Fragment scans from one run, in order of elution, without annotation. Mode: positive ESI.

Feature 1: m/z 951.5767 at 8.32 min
951.5707 [100]; 365.1352 [11]
499.3814 [8]; 650.1434 [7]
337.2751 [7]; 280.1692 [6]
754.6991 [6]; 525.2841 [5]
163.0731 [5]; 412.3587 [5]
319.0862 [5]; 235.0837 [5]
894.4637 [5]; 664.9890 [5]
145.0634 [5]; 133.0833 [5]
439.1851 [5]; 541.2823 [5]
948.6912 [5]; 499.3283 [5]
639.3007 [4]; 931.0479 [4]
494.2418 [4]; 243.2065 [4]
392.2236 [4]; 834.5323 [4]
582.7601 [4]; 544.5729 [4]

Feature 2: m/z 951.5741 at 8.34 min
951.5766 [100]; 563.2805 [6]
421.2275 [5]; 499.3581 [5]
535.3182 [4]; 627.2676 [4]
309.2750 [4]; 489.2391 [4]
151.0616 [4]; 328.1425 [4]
175.0722 [4]; 617.4476 [4]
641.3146 [4]; 149.0577 [4]
229.1461 [4]; 429.3314 [4]
228.1248 [4]; 481.3603 [4]
482.3940 [4]; 657.4442 [4]
177.1083 [4]; 525.3043 [4]
618.4628 [3]; 130.1509 [3]
381.1257 [3]; 477.2643 [3]
547.3137 [3]; 571.3058 [3]

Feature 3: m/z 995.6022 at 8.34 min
995.6013 [100]; 807.4689 [6]
700.4598 [6]; 231.1731 [5]
383.3168 [5]; 671.3474 [5]
456.3346 [5]; 863.5177 [5]
883.7793 [4]; 646.9233 [4]
720.5137 [4]; 89.0527 [4]
515.3515 [4]; 747.9003 [4]
636.6033 [4]; 409.3560 [4]
665.6592 [4]; 365.1424 [4]
495.3265 [4]; 755.9858 [4]
993.9102 [4]; 253.1582 [4]
621.6381 [4]; 591.2955 [4]
592.2422 [4]; 191.1369 [4]
387.1150 [4]; 145.0984 [3]

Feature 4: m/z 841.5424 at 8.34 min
841.5385 [100]; 495.2521 [36]
365.1342 [27]; 496.2563 [26]
366.1392 [9]; 369.2969 [8]
820.5685 [7]; 499.3725 [6]
497.3681 [6]; 337.0960 [5]
577.3949 [5]; 323.0813 [5]
815.9946 [4]; 301.1107 [4]
822.5806 [4]; 455.1581 [4]
273.2496 [4]; 445.3405 [4]
169.1224 [4]; 193.1018 [4]
498.2604 [4]; 839.3214 [4]
429.2888 [4]; 453.2556 [4]
209.0942 [4]; 489.2127 [4]
482.2715 [4]; 524.2715 [4]

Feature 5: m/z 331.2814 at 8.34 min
149.0559 [100]; 105.0294 [48]
150.0591 [16]; 106.0340 [4]
95.0805 [4]; 105.0079 [2]

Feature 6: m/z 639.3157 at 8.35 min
337.1031 [100]; 325.1951 [82]
326.1994 [13]; 338.1062 [11]
637.4271 [11]; 365.1413 [7]
309.2762 [7]; 283.2602 [7]
395.3608 [6]; 396.3690 [5]
323.1461 [5]; 327.2009 [5]
153.0545 [4]; 295.1431 [4]
253.1897 [4]; 445.7342 [4]
245.2259 [4]; 374.8213 [4]
319.0418 [4]; 443.2675 [4]
261.1130 [4]; 105.0322 [4]
635.4540 [4]; 139.0725 [4]
293.0661 [4]; 353.2564 [4]
401.2881 [3]; 191.1124 [3]

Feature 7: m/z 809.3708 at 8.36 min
495.2549 [100]; 496.2586 [19]
337.1025 [14]; 497.2698 [7]
338.1052 [5]; 439.1906 [3]
495.3437 [3]; 807.5432 [3]
497.3654 [3]; 333.2016 [3]
649.3979 [2]; 101.0551 [2]
417.2897 [2]

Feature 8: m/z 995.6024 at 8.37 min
995.6008 [100]; 654.8680 [7]
414.8793 [7]; 874.2760 [7]
133.0801 [6]; 598.2932 [6]
619.4510 [6]; 400.4131 [6]
647.9871 [6]; 993.9371 [6]
671.6102 [6]; 951.6214 [6]
621.7756 [5]; 490.7628 [5]
992.7031 [5]; 509.3399 [5]
159.0773 [5]; 692.5295 [5]
550.3375 [5]; 532.8619 [5]
146.1249 [5]; 181.1160 [5]
628.3918 [5]; 779.8509 [5]
456.2917 [4]; 506.3745 [4]
519.5927 [4]; 139.0939 [4]

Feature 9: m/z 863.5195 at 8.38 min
863.5268 [100]; 133.0800 [18]
177.1148 [11]; 355.0724 [9]
89.0557 [8]; 405.2689 [7]
147.0455 [7]; 472.0982 [6]
551.2926 [5]; 395.2002 [5]
449.2394 [5]; 295.1649 [5]
615.4236 [5]; 178.1083 [5]
861.4930 [5]; 163.0731 [5]
273.8176 [5]; 525.3054 [4]
689.4020 [4]; 251.1293 [4]
166.0821 [4]; 266.1674 [4]
375.7232 [4]; 141.1569 [4]
189.1097 [4]; 337.0995 [4]
650.4073 [4]; 281.1911 [4]

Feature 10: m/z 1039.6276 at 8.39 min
1039.6337 [100]; 503.3003 [11]
615.4235 [9]; 685.6783 [8]
518.0602 [8]; 143.1436 [7]
467.3204 [7]; 564.1078 [7]
537.2894 [7]; 431.7482 [7]
701.5208 [6]; 996.6671 [6]
450.9874 [6]; 767.4078 [6]
446.4064 [6]; 783.3146 [6]
365.1411 [6]; 149.1283 [6]
490.0596 [6]; 1036.5352 [6]
1037.4880 [6]; 302.2162 [6]
473.3209 [6]; 618.9504 [5]
859.8529 [5]; 328.7372 [5]
627.3018 [5]; 1037.5629 [5]

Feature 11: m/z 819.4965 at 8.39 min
819.4978 [100]; 381.7043 [7]
497.2617 [5]; 535.2896 [5]
636.5851 [5]; 177.1061 [4]
458.2213 [4]; 294.2048 [4]
317.1249 [4]; 305.0984 [4]
387.3396 [4]; 93.0666 [4]
201.1319 [4]; 483.3840 [4]
407.1808 [4]; 573.3989 [4]
816.6088 [4]; 163.0725 [4]
415.2477 [4]; 393.6684 [4]
539.2864 [4]; 221.1263 [4]
385.7599 [4]; 436.3837 [4]
275.2029 [4]; 489.2422 [4]
817.4924 [4]; 287.1979 [4]

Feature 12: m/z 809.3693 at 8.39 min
495.2527 [100]; 337.1003 [70]
496.2538 [24]; 497.2687 [20]
338.1105 [14]; 807.4440 [11]
471.3347 [10]; 366.1401 [10]
393.1820 [9]; 595.2923 [9]
184.0706 [9]; 806.5895 [9]
465.3411 [8]; 807.5620 [8]
248.2117 [7]; 311.2957 [7]
123.9339 [7]; 175.1121 [7]
411.3708 [7]; 789.5808 [7]
495.3282 [7]; 616.4240 [7]
255.1015 [7]; 377.1597 [7]
85.0968 [6]; 227.1601 [6]
154.1232 [6]; 209.0756 [6]

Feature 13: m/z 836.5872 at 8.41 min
819.5613 [100]; 365.1389 [56]
495.2556 [47]; 820.5654 [28]
133.0802 [25]; 821.5626 [23]
177.1065 [22]; 141.1602 [20]
257.0795 [17]; 679.3926 [17]
221.1318 [16]; 178.1105 [15]
415.2421 [15]; 833.5069 [14]
109.0958 [13]; 439.1898 [13]
365.1882 [12]; 459.2668 [12]
239.1897 [12]; 124.0749 [12]
497.2764 [11]; 393.1955 [10]
575.4938 [10]; 567.3514 [10]
834.5121 [10]; 267.1701 [9]
327.2129 [9]; 85.0978 [9]

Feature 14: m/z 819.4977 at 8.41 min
819.4991 [100]; 365.1355 [13]
207.0998 [9]; 119.0452 [7]
149.0564 [6]; 221.1327 [6]
355.0718 [5]; 133.0832 [5]
226.9504 [5]; 159.0954 [5]
177.1096 [5]; 477.2302 [5]
233.1266 [5]; 227.1265 [4]
485.2852 [4]; 303.2628 [4]
185.1861 [4]; 296.1327 [4]
816.5702 [4]; 497.2684 [4]
377.1791 [4]; 365.1687 [4]
207.2186 [4]; 505.3207 [4]
141.1654 [4]; 169.0346 [4]
419.2067 [4]; 454.3348 [4]

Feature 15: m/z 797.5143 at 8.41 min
797.5166 [100]; 337.1015 [15]
483.3813 [14]; 616.4204 [13]
309.2733 [9]; 277.2178 [8]
445.3053 [8]; 483.3043 [7]
484.3726 [7]; 777.5534 [7]
496.2513 [7]; 591.3160 [6]
325.1982 [6]; 411.1378 [6]
643.4747 [6]; 481.3660 [6]
177.1088 [6]; 333.8759 [6]
457.3233 [5]; 776.5416 [5]
455.3136 [5]; 481.2963 [5]
489.3302 [5]; 615.4067 [5]
367.2696 [5]; 654.9283 [5]
123.0419 [5]; 795.5709 [5]

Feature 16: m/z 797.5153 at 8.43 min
797.5152 [100]; 337.1013 [25]
483.3788 [11]; 338.1074 [7]
411.1417 [6]; 487.3084 [6]
795.5596 [6]; 218.9239 [6]
445.3049 [6]; 495.2538 [5]
139.0989 [5]; 83.0804 [5]
776.5213 [5]; 795.5165 [5]
365.1405 [5]; 203.1056 [4]
153.0873 [4]; 492.0699 [4]
361.1636 [4]; 123.1173 [4]
337.1661 [4]; 323.0885 [4]
615.4165 [4]; 165.0525 [4]
148.0399 [4]; 180.0656 [4]
777.5401 [4]; 89.0518 [4]

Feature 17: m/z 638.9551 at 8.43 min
325.1953 [100]; 337.1024 [88]
338.1084 [14]; 233.1686 [13]
175.1286 [13]; 309.2729 [12]
326.1974 [10]; 117.0863 [8]
365.1356 [7]; 621.4318 [7]
289.1644 [6]; 310.2858 [6]
349.2512 [6]; 411.3725 [5]
325.2714 [5]; 153.0184 [5]
133.0800 [5]; 203.0863 [4]
447.2921 [4]; 186.1208 [4]
385.1958 [4]; 125.0925 [4]
623.4266 [4]; 108.0819 [4]
427.3701 [4]; 623.4593 [4]
154.1244 [4]; 637.2863 [4]

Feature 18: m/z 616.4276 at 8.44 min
616.4225 [100]; 203.0503 [53]
338.1112 [18]; 337.1029 [16]
614.4250 [12]; 173.1113 [11]
411.1429 [10]; 273.1504 [8]
179.1373 [8]; 515.3236 [7]
533.3752 [7]; 613.4228 [7]
155.1381 [7]; 483.3823 [6]
159.1165 [6]; 281.2416 [6]
133.0775 [6]; 265.1614 [6]
149.0939 [6]; 251.0551 [6]
277.2102 [6]; 337.0613 [6]
301.0158 [6]; 205.0603 [6]
204.0560 [6]; 426.2416 [6]
336.2236 [6]; 497.3388 [5]

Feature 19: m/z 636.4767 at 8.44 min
337.1025 [100]; 325.1963 [85]
175.1300 [25]; 309.2741 [24]
633.4313 [18]; 117.0879 [17]
145.0814 [9]; 229.1390 [9]
634.4347 [9]; 411.3607 [9]
317.1959 [8]; 157.1199 [8]
159.1359 [7]; 365.1272 [7]
541.3881 [6]; 119.0790 [6]
157.1072 [6]; 523.3808 [6]
279.2296 [6]; 325.2662 [6]
321.2361 [6]; 395.3738 [6]
309.2214 [6]; 407.3159 [6]
427.3290 [6]; 108.0788 [5]
174.1189 [5]; 277.1829 [5]

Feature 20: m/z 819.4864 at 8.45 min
819.4963 [100]; 133.0820 [24]
365.1320 [14]; 163.0770 [12]
355.0667 [8]; 226.9475 [6]
164.9180 [5]; 211.2404 [5]
119.0755 [5]; 184.0661 [4]
356.0678 [4]; 89.0522 [4]
487.2436 [4]; 177.1101 [4]
481.2227 [4]; 187.1076 [4]
398.8863 [3]; 366.1445 [3]
139.1140 [3]; 165.0495 [3]
208.1358 [3]; 478.3384 [3]
257.0831 [3]; 264.1471 [3]
324.2927 [3]; 207.0940 [3]
413.3933 [3]; 249.1601 [3]

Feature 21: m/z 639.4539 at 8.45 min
337.1013 [100]; 325.1961 [81]
175.1312 [28]; 338.1042 [27]
117.0867 [25]; 309.2802 [20]
233.1749 [19]; 326.1995 [17]
637.3954 [14]; 365.1350 [12]
389.2618 [10]; 291.2175 [9]
563.3601 [9]; 396.3705 [8]
115.0752 [8]; 349.2561 [8]
639.4515 [7]; 621.4182 [6]
173.0859 [6]; 263.2115 [6]
261.1036 [5]; 341.3199 [5]
387.2294 [5]; 135.0993 [5]
328.2030 [5]; 505.3301 [5]
545.3573 [5]; 622.4181 [5]

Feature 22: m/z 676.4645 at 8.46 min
365.1346 [100]; 337.1028 [54]
514.4096 [14]; 366.1363 [11]
163.0710 [11]; 512.4300 [9]
515.4078 [6]; 140.0664 [3]
149.0586 [3]; 156.0975 [3]
243.1013 [3]; 674.4847 [3]
338.1058 [2]; 494.4159 [2]
138.0885 [2]

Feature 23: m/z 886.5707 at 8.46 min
886.5668 [100]; 489.3379 [13]
323.0892 [8]; 883.5789 [7]
345.9536 [7]; 373.8144 [7]
147.1151 [6]; 187.1087 [6]
743.4529 [6]; 525.3483 [6]
164.9220 [6]; 708.6674 [6]
405.2521 [5]; 585.3048 [5]
690.6612 [5]; 883.3975 [5]
533.3758 [5]; 433.2953 [5]
134.0680 [5]; 595.3208 [5]
682.6923 [5]; 411.3877 [5]
446.3448 [5]; 173.1127 [5]
349.2403 [5]; 535.3686 [5]
521.3348 [5]; 813.4937 [5]

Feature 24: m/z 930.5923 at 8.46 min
930.5878 [100]; 615.2869 [17]
909.6105 [13]; 927.4429 [12]
499.3745 [11]; 863.5180 [11]
337.1022 [9]; 430.4171 [9]
577.3734 [9]; 359.9549 [8]
659.2740 [8]; 615.4146 [8]
411.1276 [8]; 483.3675 [8]
496.5842 [8]; 193.0491 [8]
177.0865 [7]; 196.1063 [7]
421.2263 [7]; 569.3856 [7]
133.0825 [7]; 475.4115 [7]
221.1436 [7]; 676.4030 [7]
617.4024 [7]; 813.7343 [7]
453.3357 [7]; 369.2913 [6]

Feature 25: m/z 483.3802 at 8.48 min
483.3785 [100]; 481.3618 [13]
378.3769 [12]; 379.3774 [11]
110.0623 [10]; 89.0545 [10]
337.1072 [8]; 124.0835 [7]
275.2776 [7]; 213.1589 [7]
149.0768 [7]; 138.0888 [6]
481.3233 [6]; 151.1384 [6]
265.1404 [6]; 95.0427 [6]
481.2493 [5]; 338.1029 [5]
375.1497 [5]; 151.0125 [5]
229.1357 [5]; 121.0949 [5]
463.3195 [5]; 87.0407 [5]
301.0337 [5]; 169.0197 [4]
227.0926 [4]; 231.1221 [4]

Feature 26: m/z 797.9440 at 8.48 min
133.0826 [100]; 483.3813 [75]
484.3873 [43]; 295.1544 [31]
189.0927 [30]; 207.1004 [30]
177.1096 [29]; 251.1278 [26]
233.1140 [22]; 89.0548 [20]
365.1306 [18]; 145.0633 [18]
481.3605 [17]; 469.2788 [17]
163.0756 [16]; 314.1678 [15]
553.4315 [15]; 797.9351 [15]
327.1964 [14]; 482.3645 [14]
309.1950 [14]; 119.0464 [14]
337.0956 [14]; 483.4321 [14]
283.1791 [14]; 795.5513 [14]
147.0442 [12]; 479.2568 [12]

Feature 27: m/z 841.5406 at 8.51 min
841.5417 [100]; 601.3100 [92]
602.3157 [30]; 603.3170 [7]
261.1262 [6]; 499.3752 [6]
820.5612 [5]; 527.2296 [5]
489.3385 [5]; 481.2736 [4]
471.1835 [4]; 445.3036 [4]
497.2668 [4]; 821.5847 [4]
483.3837 [4]; 133.0821 [3]
839.5533 [3]; 528.2307 [3]
235.1216 [3]; 533.3757 [3]
401.2822 [3]; 184.0675 [2]
209.1298 [2]; 367.1125 [2]
312.1842 [2]; 822.5593 [2]
412.1409 [2]; 461.2848 [2]

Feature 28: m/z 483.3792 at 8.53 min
481.2754 [100]; 483.3830 [99]
378.3723 [28]; 379.3781 [13]
426.2179 [9]; 211.1448 [8]
195.1508 [8]; 249.1568 [8]
427.2177 [8]; 191.1814 [7]
199.1430 [7]; 137.1301 [7]
208.1415 [7]; 153.1326 [7]
285.2538 [7]; 209.1366 [7]
227.1767 [6]; 158.0788 [6]
481.8154 [6]; 193.1152 [6]
125.0515 [6]; 243.2058 [6]
195.1222 [6]; 173.0957 [5]
199.0633 [5]; 380.3741 [5]
481.3619 [5]; 119.0814 [5]

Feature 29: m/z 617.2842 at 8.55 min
617.2841 [100]; 615.4180 [64]
543.2229 [12]; 85.1003 [12]
614.3597 [10]; 346.2184 [9]
135.0728 [9]; 481.2573 [9]
105.0293 [9]; 265.0721 [9]
313.2362 [9]; 123.1178 [9]
165.0837 [9]; 411.3518 [9]
164.9122 [8]; 459.2899 [7]
614.4173 [7]; 320.1913 [7]
174.1190 [7]; 184.9962 [7]
189.1274 [7]; 279.1839 [7]
145.0979 [7]; 445.3169 [7]
547.3594 [7]; 369.2371 [6]
599.4233 [6]; 599.3837 [6]

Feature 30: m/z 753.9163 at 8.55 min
207.1035 [100]; 177.1099 [90]
133.0807 [79]; 163.0743 [74]
753.9243 [71]; 221.1342 [67]
251.1275 [64]; 178.1180 [55]
295.1505 [53]; 601.3124 [50]
469.2904 [50]; 481.2764 [45]
134.0857 [41]; 353.2137 [41]
89.0528 [34]; 227.1291 [33]
733.4998 [32]; 689.3954 [31]
514.3111 [30]; 147.0409 [28]
371.1017 [26]; 601.3557 [26]
397.2651 [25]; 177.1403 [23]
628.2202 [23]; 283.2680 [23]
351.2070 [22]; 159.0990 [22]

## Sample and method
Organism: Homo sapiens
MS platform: maXis
Study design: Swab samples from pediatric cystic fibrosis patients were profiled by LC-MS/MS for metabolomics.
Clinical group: pediatric cystic fibrosis
Method: maXis LC-MS/MS
Data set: Pediatric CF samples
Tags: Cystic fibrosis, pediatric
